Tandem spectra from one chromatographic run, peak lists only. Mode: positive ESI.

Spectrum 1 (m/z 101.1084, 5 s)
[59.0622, 53]
[60.0459, 51]
[60.0850, 5]
[82.9965, 3]
[101.1064, 100]

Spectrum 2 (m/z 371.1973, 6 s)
[59.0631, 80]
[111.0427, 7]
[129.0593, 9]
[223.0956, 4]
[268.9721, 10]
[354.3736, 4]
[371.1991, 100]

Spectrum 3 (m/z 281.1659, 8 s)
[121.0297, 4]
[149.0228, 54]
[150.0261, 81]
[151.0282, 100]
[205.0874, 4]
[206.0867, 10]
[207.0927, 21]
[281.1656, 32]

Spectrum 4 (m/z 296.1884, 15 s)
[149.0214, 100]
[205.0835, 17]
[279.1562, 20]

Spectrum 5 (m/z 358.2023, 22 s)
[199.0527, 4]
[256.9619, 9]
[323.1765, 6]
[341.0895, 100]
[341.1776, 21]
[341.2622, 5]
[358.2017, 60]

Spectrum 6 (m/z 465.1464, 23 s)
[104.9925, 6]
[136.9394, 48]
[186.9952, 18]
[202.9678, 15]
[218.9429, 37]
[284.9735, 22]
[300.9472, 89]
[301.1409, 100]
[382.9524, 8]
[383.0505, 5]

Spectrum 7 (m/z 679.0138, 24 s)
[186.9921, 9]
[268.9981, 43]
[351.0083, 9]
[360.9651, 12]
[375.1498, 8]
[401.1577, 10]
[401.1782, 8]
[433.0037, 33]
[514.9188, 10]
[515.0135, 71]
[515.0562, 8]
[597.3246, 14]
[619.1479, 12]
[679.0161, 100]

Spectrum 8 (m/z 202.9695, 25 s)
[82.9978, 4]
[101.0077, 5]
[104.9917, 5]
[120.9660, 70]
[143.0515, 8]
[153.0886, 6]
[168.1080, 3]
[171.0637, 5]
[185.0855, 3]
[185.1136, 5]
[185.1279, 3]
[186.1121, 5]
[186.1307, 3]
[202.9688, 100]

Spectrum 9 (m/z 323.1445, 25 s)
[123.1168, 3]
[175.1059, 2]
[193.0852, 2]
[235.1282, 1]
[241.0868, 3]
[241.1069, 2]
[250.1790, 10]
[262.9781, 6]
[263.0905, 2]
[263.1254, 5]
[276.1573, 1]
[305.1706, 1]
[305.2070, 1]
[323.1409, 100]

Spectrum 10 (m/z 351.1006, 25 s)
[104.9931, 10]
[167.1102, 2]
[186.9964, 24]
[268.9995, 34]
[269.0735, 2]
[269.1307, 5]
[291.0930, 2]
[291.1201, 2]
[291.1559, 1]
[297.1828, 1]
[315.1993, 5]
[333.2047, 5]
[334.2121, 11]
[351.1006, 100]

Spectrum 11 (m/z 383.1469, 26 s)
[301.1417, 100]

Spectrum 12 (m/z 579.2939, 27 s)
[301.1419, 100]
[579.3014, 43]

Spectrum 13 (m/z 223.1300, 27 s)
[121.0637, 7]
[121.0985, 6]
[123.0408, 5]
[135.1138, 6]
[137.0983, 7]
[149.0220, 48]
[163.1107, 8]
[163.1313, 10]
[177.0550, 8]
[191.1109, 5]
[205.1243, 6]
[205.1536, 11]
[205.1673, 6]
[223.1330, 100]

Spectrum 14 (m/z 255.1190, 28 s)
[167.0747, 5]
[167.1068, 5]
[169.0899, 6]
[177.1259, 5]
[195.1325, 5]
[195.1474, 5]
[205.1253, 5]
[223.0972, 6]
[227.1197, 7]
[237.1137, 8]
[237.1467, 12]
[237.1853, 14]
[240.0928, 7]
[255.1170, 100]

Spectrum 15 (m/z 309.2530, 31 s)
[81.0712, 2]
[123.1167, 11]
[170.1163, 4]
[208.1696, 2]
[236.1623, 25]
[249.1444, 2]
[291.1559, 3]
[291.2149, 2]
[292.2013, 9]
[292.2208, 3]
[309.2540, 100]

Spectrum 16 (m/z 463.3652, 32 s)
[88.1130, 58]
[376.2601, 12]
[463.3635, 100]

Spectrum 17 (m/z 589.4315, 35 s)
[154.1228, 24]
[214.1805, 100]
[376.2634, 6]
[409.1675, 4]
[589.4349, 88]

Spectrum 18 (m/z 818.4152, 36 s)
[119.0861, 11]
[281.1402, 4]
[387.1798, 23]
[404.2063, 16]
[415.2102, 100]
[432.2365, 53]
[818.4142, 43]

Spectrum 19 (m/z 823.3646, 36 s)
[409.1634, 26]
[437.1929, 100]
[823.3685, 37]

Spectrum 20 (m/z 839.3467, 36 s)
[425.1358, 5]
[453.1664, 18]
[463.3647, 83]
[464.3683, 100]
[839.3399, 5]

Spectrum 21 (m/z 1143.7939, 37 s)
[376.2599, 57]
[393.2868, 100]
[751.5118, 33]
[768.5389, 92]
[1143.7926, 32]

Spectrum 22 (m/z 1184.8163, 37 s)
[434.3130, 100]
[809.5665, 41]
[1184.8126, 33]

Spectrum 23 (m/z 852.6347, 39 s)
[437.1941, 10]
[438.1979, 11]
[477.3812, 100]
[852.6332, 12]

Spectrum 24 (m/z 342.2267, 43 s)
[149.0961, 9]
[191.1060, 7]
[229.1599, 13]
[247.1696, 10]
[257.1530, 6]
[275.1637, 26]
[279.1949, 43]
[289.2125, 6]
[293.1769, 31]
[301.1420, 100]
[307.2267, 8]
[325.2015, 67]
[325.2371, 6]
[342.2254, 73]

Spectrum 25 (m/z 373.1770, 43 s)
[59.0631, 81]
[271.9347, 3]
[338.2746, 4]
[356.1157, 4]
[356.2515, 5]
[373.1778, 100]

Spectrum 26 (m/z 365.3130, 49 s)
[59.0652, 2]
[81.0722, 1]
[88.1132, 4]
[119.0876, 2]
[123.1170, 6]
[226.1828, 3]
[292.2279, 20]
[305.1685, 2]
[305.2502, 2]
[320.2931, 2]
[330.2521, 6]
[347.2708, 2]
[348.1678, 1]
[365.3168, 100]

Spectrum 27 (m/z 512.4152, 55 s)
[89.0613, 4]
[119.0867, 4]
[133.0853, 7]
[177.1137, 3]
[327.2042, 32]
[351.1314, 14]
[392.1539, 4]
[393.1400, 4]
[393.1556, 3]
[394.1523, 15]
[411.1714, 3]
[434.1739, 4]
[495.3889, 11]
[512.4161, 100]

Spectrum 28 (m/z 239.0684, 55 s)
[59.0511, 12]
[84.0789, 16]
[105.0319, 36]
[123.0776, 17]
[123.1157, 15]
[127.0510, 22]
[155.0415, 23]
[155.0475, 24]
[163.0751, 100]
[170.0784, 15]
[183.1154, 10]
[197.0879, 43]
[197.1192, 11]
[221.1517, 28]

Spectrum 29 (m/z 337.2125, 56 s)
[59.0627, 94]
[216.9511, 4]
[279.0899, 7]
[337.2143, 100]

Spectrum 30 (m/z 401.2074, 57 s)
[59.0627, 63]
[88.1132, 16]
[89.1156, 6]
[296.9591, 3]
[401.2086, 100]

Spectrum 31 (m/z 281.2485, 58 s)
[149.0223, 54]
[150.0258, 94]
[151.0274, 100]
[205.0906, 4]
[206.0857, 8]
[207.0923, 21]
[263.2331, 7]
[281.2494, 24]

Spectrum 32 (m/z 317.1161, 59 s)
[95.0853, 5]
[196.9431, 6]
[226.1987, 5]
[246.2293, 8]
[256.9666, 19]
[257.1920, 8]
[264.2422, 8]
[268.1922, 8]
[282.2521, 100]
[299.2673, 6]
[300.2148, 5]
[300.2297, 7]
[300.2630, 50]
[317.1159, 31]

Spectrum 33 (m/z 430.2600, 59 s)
[88.1124, 100]
[115.0746, 11]
[313.1536, 6]
[333.2964, 7]
[363.2526, 5]
[381.2666, 6]
[395.3081, 9]
[412.3116, 10]
[412.3304, 11]
[413.2362, 32]
[413.2907, 10]
[430.2564, 76]

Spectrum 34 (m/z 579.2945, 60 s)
[301.1413, 100]
[579.2887, 40]

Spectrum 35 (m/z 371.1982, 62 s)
[59.0623, 92]
[268.2635, 29]
[371.1971, 100]

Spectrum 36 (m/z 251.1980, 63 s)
[59.0513, 9]
[119.0825, 6]
[121.0388, 7]
[124.0835, 5]
[137.0935, 5]
[149.0242, 73]
[149.0609, 11]
[152.0588, 8]
[177.0509, 19]
[205.1225, 17]
[215.1781, 10]
[233.1116, 30]
[233.1927, 24]
[251.1988, 100]

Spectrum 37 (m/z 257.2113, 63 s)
[89.0342, 12]
[98.9768, 9]
[102.0917, 8]
[123.1176, 5]
[131.0792, 36]
[156.1082, 8]
[163.0835, 8]
[164.0782, 14]
[173.1275, 100]
[197.0896, 5]
[215.1412, 32]
[225.1805, 15]
[239.1955, 10]
[240.1483, 24]

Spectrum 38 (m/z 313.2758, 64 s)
[91.0548, 72]
[149.0229, 100]
[205.0852, 27]
[239.0695, 4]

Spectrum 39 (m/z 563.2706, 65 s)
[59.0622, 6]
[267.1597, 2]
[267.1768, 1]
[285.1701, 3]
[289.2179, 1]
[335.1271, 3]
[442.9995, 1]
[483.4031, 1]
[503.1874, 1]
[505.0985, 2]
[528.3528, 2]
[546.2653, 1]
[561.4475, 1]
[563.2784, 100]

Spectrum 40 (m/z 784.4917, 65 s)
[274.2735, 100]
[387.2931, 6]
[599.4986, 10]
[766.4507, 5]
[767.4097, 7]
[784.4854, 65]

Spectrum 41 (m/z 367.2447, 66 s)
[88.1124, 100]
[89.1158, 38]
[280.0959, 6]
[322.3108, 13]
[332.2698, 15]
[335.2112, 5]
[349.2883, 8]

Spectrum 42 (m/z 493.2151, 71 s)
[59.0644, 4]
[119.0843, 7]
[184.0708, 4]
[308.1078, 4]
[363.1815, 5]
[364.1779, 14]
[375.1349, 14]
[415.1691, 10]
[420.2431, 6]
[447.3802, 4]
[451.2881, 5]
[452.2817, 20]
[476.3004, 20]
[493.2175, 100]

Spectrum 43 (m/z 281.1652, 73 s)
[122.0320, 5]
[149.0234, 49]
[150.0260, 77]
[151.0277, 100]
[205.0843, 4]
[206.0912, 10]
[207.0917, 22]
[281.1648, 27]

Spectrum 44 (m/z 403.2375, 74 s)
[59.0630, 37]
[125.1054, 3]
[185.0794, 4]
[283.2446, 2]
[298.9586, 2]
[301.1504, 3]
[321.1840, 2]
[329.1488, 2]
[336.2567, 7]
[343.1660, 4]
[343.2354, 2]
[350.3226, 2]
[386.3046, 4]
[403.2378, 100]

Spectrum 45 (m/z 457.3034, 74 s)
[59.0622, 17]
[127.0730, 3]
[184.0746, 4]
[337.2049, 11]
[372.2802, 2]
[397.2409, 6]
[399.2407, 3]
[399.2661, 5]
[423.2321, 3]
[439.2784, 8]
[439.3558, 3]
[440.2350, 2]
[440.3275, 6]
[457.3081, 100]

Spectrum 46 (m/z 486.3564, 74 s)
[88.1126, 27]
[199.0741, 1]
[295.2328, 1]
[399.2516, 4]
[401.3036, 5]
[419.3217, 2]
[433.3795, 2]
[451.3188, 2]
[451.3428, 2]
[451.3721, 2]
[486.3582, 100]

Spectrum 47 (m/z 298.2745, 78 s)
[121.1059, 7]
[149.0222, 24]
[150.0265, 27]
[151.0276, 35]
[196.9173, 8]
[207.0911, 9]
[245.2270, 6]
[250.2454, 6]
[256.9689, 5]
[263.1350, 6]
[263.2277, 6]
[280.2630, 100]
[281.1653, 30]
[281.2498, 12]

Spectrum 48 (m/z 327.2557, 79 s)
[98.9863, 76]
[152.0620, 44]
[153.0703, 47]
[174.9914, 67]
[215.0235, 85]
[233.0387, 53]
[250.9966, 100]
[291.2598, 50]
[295.2268, 48]
[295.2417, 34]
[309.2406, 40]
[309.2795, 55]
[310.2033, 34]
[310.2337, 34]

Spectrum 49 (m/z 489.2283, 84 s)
[59.0632, 15]
[101.0585, 2]
[105.0707, 25]
[151.0969, 5]
[211.0950, 3]
[369.1927, 8]
[383.1524, 8]
[392.3327, 25]
[392.3562, 18]
[429.2574, 10]
[429.2988, 9]
[471.3534, 3]
[472.3416, 4]
[489.2249, 100]

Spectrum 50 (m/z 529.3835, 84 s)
[387.2891, 11]
[388.2921, 100]
[529.3781, 7]

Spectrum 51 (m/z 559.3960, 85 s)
[59.0622, 14]
[71.0636, 3]
[184.1433, 2]
[292.1598, 2]
[301.1378, 2]
[379.1605, 1]
[412.3141, 6]
[416.2751, 2]
[418.2970, 4]
[439.1898, 3]
[499.1587, 5]
[499.1895, 9]
[525.9105, 4]
[559.3969, 100]

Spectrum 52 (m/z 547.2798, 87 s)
[59.0619, 11]
[133.0859, 3]
[184.0718, 16]
[185.0745, 4]
[269.2069, 2]
[292.2396, 5]
[383.1547, 4]
[403.2221, 2]
[404.2362, 3]
[485.3416, 2]
[529.3597, 3]
[530.3779, 37]
[545.6362, 2]
[547.2811, 100]

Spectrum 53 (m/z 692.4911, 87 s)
[184.0734, 34]
[253.1958, 17]
[283.2444, 15]
[379.3032, 20]
[397.3082, 100]
[414.3366, 99]
[577.5212, 47]
[619.2763, 10]
[634.3733, 7]
[674.3838, 9]
[674.4312, 8]
[675.3011, 7]
[675.3410, 10]
[675.4750, 12]

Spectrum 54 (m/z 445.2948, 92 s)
[59.0625, 7]
[135.1146, 6]
[149.1342, 9]
[205.1184, 6]
[205.1970, 9]
[267.1532, 5]
[273.2124, 4]
[301.2165, 100]
[319.2250, 19]
[348.3201, 6]
[360.3195, 5]
[385.2190, 5]
[428.3378, 7]
[445.2895, 36]

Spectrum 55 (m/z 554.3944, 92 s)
[184.0729, 10]
[413.3097, 6]
[478.3332, 7]
[496.3387, 100]
[554.3904, 19]

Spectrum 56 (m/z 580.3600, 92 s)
[124.9962, 1]
[184.0732, 19]
[217.1051, 1]
[282.0815, 1]
[301.1422, 19]
[302.1440, 19]
[364.2639, 2]
[439.3367, 1]
[522.3542, 12]
[522.3954, 2]
[527.0982, 1]
[580.3641, 100]

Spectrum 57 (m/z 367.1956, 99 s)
[88.1133, 23]
[89.0748, 1]
[89.1161, 7]
[145.0328, 1]
[151.0072, 1]
[219.0693, 1]
[301.1406, 1]
[322.3084, 2]
[349.2639, 2]
[367.1957, 100]

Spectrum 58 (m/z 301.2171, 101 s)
[180.9788, 7]
[253.2716, 8]
[265.2717, 7]
[283.2826, 100]
[284.2687, 4]
[301.2159, 36]

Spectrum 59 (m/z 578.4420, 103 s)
[184.0717, 11]
[252.2669, 5]
[282.2804, 100]
[300.2889, 74]
[301.1406, 13]
[364.2640, 10]
[419.3151, 4]
[437.2877, 8]
[437.3239, 13]
[457.1996, 10]
[518.2610, 11]
[560.3226, 5]
[560.3472, 6]
[578.4399, 16]

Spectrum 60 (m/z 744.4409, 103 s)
[184.0724, 10]
[252.2662, 1]
[282.2785, 26]
[300.2898, 19]
[465.3042, 1]
[467.3598, 1]
[726.3698, 1]
[726.4413, 1]
[726.4701, 1]
[727.4250, 2]
[744.4431, 100]

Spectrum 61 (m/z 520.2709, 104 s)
[105.0690, 11]
[119.0853, 10]
[249.1114, 10]
[313.2843, 5]
[369.1725, 4]
[383.1903, 5]
[383.3054, 5]
[443.3273, 5]
[503.2402, 100]
[503.2809, 5]
[503.3094, 12]

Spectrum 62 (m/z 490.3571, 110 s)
[133.1034, 4]
[149.1317, 4]
[171.1126, 3]
[261.1487, 9]
[301.2156, 53]
[319.2140, 4]
[319.2357, 4]
[343.1942, 3]
[346.2769, 4]
[444.3762, 4]
[455.3319, 12]
[455.3513, 4]
[472.3499, 5]
[490.3582, 100]

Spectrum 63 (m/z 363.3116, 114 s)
[153.0716, 5]
[195.1170, 6]
[242.9422, 6]
[251.0487, 100]
[270.3056, 6]
[303.2145, 7]
[328.2624, 6]
[328.2902, 4]
[345.2071, 6]
[345.2926, 5]
[346.3033, 8]
[363.3073, 37]

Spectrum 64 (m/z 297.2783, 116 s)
[149.0221, 100]
[150.0266, 94]
[205.0843, 13]
[206.0884, 24]
[280.1634, 40]
[297.2799, 12]

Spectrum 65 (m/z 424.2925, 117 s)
[89.0620, 13]
[133.0836, 22]
[135.0082, 19]
[149.0224, 53]
[152.0372, 32]
[239.1485, 100]
[273.2545, 11]
[279.1572, 14]
[315.2958, 20]
[389.2580, 23]
[406.2598, 16]
[407.2565, 18]
[407.2790, 18]
[407.3305, 54]

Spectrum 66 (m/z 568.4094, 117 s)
[184.0734, 10]
[492.3459, 6]
[510.3568, 100]
[568.4099, 17]

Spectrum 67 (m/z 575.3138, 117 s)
[59.0624, 14]
[149.0215, 76]
[150.0277, 38]
[205.0863, 46]
[206.0882, 46]
[279.1588, 96]
[280.1595, 100]
[297.1660, 20]
[297.2430, 46]
[301.1366, 13]
[426.3210, 6]
[515.2239, 10]
[515.2960, 5]
[533.3437, 7]

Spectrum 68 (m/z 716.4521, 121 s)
[184.0726, 12]
[438.2812, 2]
[438.3037, 3]
[439.3416, 14]
[533.3759, 1]
[601.5251, 1]
[656.3660, 1]
[657.3804, 2]
[658.4012, 1]
[658.4310, 2]
[698.3460, 1]
[698.4359, 4]
[699.3633, 7]
[716.4443, 100]

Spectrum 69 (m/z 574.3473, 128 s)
[149.0222, 52]
[184.0698, 5]
[205.0850, 37]
[279.1596, 100]
[296.1863, 5]
[364.2639, 5]

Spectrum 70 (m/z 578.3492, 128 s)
[141.0545, 4]
[184.0732, 7]
[215.0904, 15]
[266.2835, 3]
[279.2677, 2]
[300.2908, 4]
[301.1522, 3]
[338.1018, 3]
[364.2601, 22]
[437.3240, 14]
[437.3569, 3]
[518.1714, 3]
[518.2469, 6]
[578.3528, 100]

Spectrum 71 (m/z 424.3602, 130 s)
[89.0603, 8]
[133.0860, 13]
[149.0240, 38]
[167.0319, 6]
[239.1476, 67]
[323.2317, 8]
[383.1811, 9]
[389.2706, 38]
[389.3224, 5]
[406.3265, 7]
[407.2729, 6]
[407.3264, 30]
[407.3457, 28]
[424.3593, 100]

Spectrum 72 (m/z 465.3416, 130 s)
[95.0870, 5]
[292.2984, 6]
[293.3028, 32]
[303.2319, 40]
[304.2348, 100]
[311.3115, 19]
[321.2561, 11]
[322.2446, 16]
[345.2070, 8]
[447.3051, 21]
[448.3136, 31]

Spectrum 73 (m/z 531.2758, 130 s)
[59.0624, 4]
[119.0855, 22]
[133.0629, 5]
[253.1092, 3]
[263.1274, 5]
[274.2765, 12]
[275.2777, 15]
[397.1961, 6]
[411.1850, 6]
[471.2046, 5]
[471.2881, 5]
[472.2823, 11]
[472.3132, 10]
[531.2775, 100]

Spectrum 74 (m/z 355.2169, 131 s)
[295.1954, 100]
[355.2192, 13]

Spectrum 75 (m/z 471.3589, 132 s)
[59.0627, 19]
[113.0594, 11]
[295.1991, 9]
[310.1708, 100]
[311.1731, 10]
[343.2290, 15]
[344.2333, 25]
[345.2311, 59]
[351.1977, 27]
[370.1890, 11]
[370.2174, 13]
[411.2474, 38]
[413.2853, 11]
[453.3076, 26]

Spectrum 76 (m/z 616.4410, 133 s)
[213.1103, 7]
[341.3017, 8]
[343.1765, 12]
[350.1020, 9]
[453.3608, 36]
[469.3582, 12]
[475.3270, 7]
[476.2458, 7]
[556.4388, 22]
[557.1750, 11]
[557.3232, 46]
[581.3939, 14]
[581.4219, 10]
[616.4424, 100]

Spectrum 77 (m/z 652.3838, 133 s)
[184.0728, 3]
[295.1952, 34]
[341.3035, 3]
[467.3722, 30]
[469.3227, 3]
[551.4319, 60]
[592.3287, 3]
[592.4619, 6]
[593.3281, 10]
[611.4688, 8]
[634.3850, 4]
[652.3868, 100]

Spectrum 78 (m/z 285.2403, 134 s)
[59.0605, 4]
[135.1189, 2]
[142.0849, 6]
[147.1101, 4]
[155.0311, 15]
[173.0425, 5]
[181.0834, 2]
[184.1063, 4]
[201.1199, 4]
[225.2172, 6]
[229.1044, 12]
[243.1343, 3]
[253.2164, 9]
[285.2397, 100]

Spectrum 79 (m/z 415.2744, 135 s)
[295.1946, 100]
[355.2162, 21]
[355.2496, 5]
[397.3137, 4]
[415.2796, 13]

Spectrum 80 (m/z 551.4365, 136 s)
[295.1929, 100]
[469.2924, 21]
[551.4327, 85]

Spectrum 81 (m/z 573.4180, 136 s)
[146.9749, 1]
[217.0550, 1]
[256.9673, 1]
[261.0408, 2]
[279.0511, 1]
[317.1910, 1]
[426.3387, 1]
[453.1885, 16]
[514.3051, 2]
[530.2893, 2]
[573.4161, 100]

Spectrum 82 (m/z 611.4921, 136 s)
[295.1945, 97]
[355.2209, 6]
[551.4339, 100]

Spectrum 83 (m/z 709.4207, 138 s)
[184.0742, 5]
[453.1775, 8]
[524.3758, 5]
[526.3635, 10]
[649.4022, 100]
[650.3495, 5]
[691.4011, 4]
[709.4264, 63]

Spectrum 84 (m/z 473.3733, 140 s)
[59.0628, 9]
[88.1130, 2]
[295.1931, 7]
[301.1380, 2]
[303.2303, 2]
[353.1579, 1]
[353.2356, 3]
[395.3148, 2]
[397.3105, 2]
[413.2665, 3]
[413.3237, 12]
[415.3219, 31]
[438.3690, 2]
[473.3741, 100]

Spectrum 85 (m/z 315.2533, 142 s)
[59.0649, 37]
[69.0710, 22]
[88.1143, 36]
[121.1015, 37]
[139.1115, 32]
[149.0188, 41]
[185.1178, 100]
[214.1084, 24]
[241.1782, 75]
[255.2402, 40]
[256.2599, 51]
[280.2340, 26]
[298.2441, 36]
[298.2809, 65]

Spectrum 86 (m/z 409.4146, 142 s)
[58.0698, 2]
[140.1417, 3]
[149.0242, 5]
[195.1220, 6]
[196.1302, 3]
[267.1566, 2]
[270.2811, 2]
[279.1638, 2]
[327.2267, 8]
[391.3531, 3]
[392.2631, 8]
[392.2887, 5]
[392.3487, 9]
[409.4151, 100]

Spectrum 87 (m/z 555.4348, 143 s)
[59.0621, 20]
[277.1073, 4]
[301.1395, 63]
[441.2149, 14]
[469.2675, 4]
[495.1915, 7]
[497.2807, 100]
[514.3586, 13]
[519.4560, 5]

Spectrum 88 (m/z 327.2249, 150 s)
[59.0627, 5]
[98.9847, 8]
[152.0626, 5]
[168.0562, 4]
[174.9879, 9]
[215.0265, 6]
[233.0310, 6]
[251.0063, 9]
[251.0415, 4]
[251.0513, 4]
[286.1688, 5]
[309.2880, 5]
[310.3088, 8]
[327.2259, 100]

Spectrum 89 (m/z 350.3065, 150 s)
[71.0873, 1]
[85.1033, 2]
[89.0607, 2]
[121.0993, 3]
[135.1143, 2]
[151.0948, 7]
[267.1572, 2]
[292.2152, 1]
[296.9153, 1]
[315.2271, 3]
[315.2876, 7]
[333.0049, 2]
[333.2944, 20]
[350.3042, 100]

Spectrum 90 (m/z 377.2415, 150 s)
[59.0659, 2]
[98.9716, 1]
[123.1150, 2]
[191.1821, 1]
[217.0507, 4]
[256.9627, 25]
[261.0437, 8]
[336.1830, 22]
[342.2503, 2]
[377.2415, 100]

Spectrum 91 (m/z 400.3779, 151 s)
[88.1123, 8]
[311.2922, 77]
[351.2943, 4]
[382.3253, 10]
[383.3158, 4]
[400.3785, 100]

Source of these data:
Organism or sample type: Mus musculus
Genotype: RAGE knockout
Method: QTOF positive mode
Material: macrophages
Title: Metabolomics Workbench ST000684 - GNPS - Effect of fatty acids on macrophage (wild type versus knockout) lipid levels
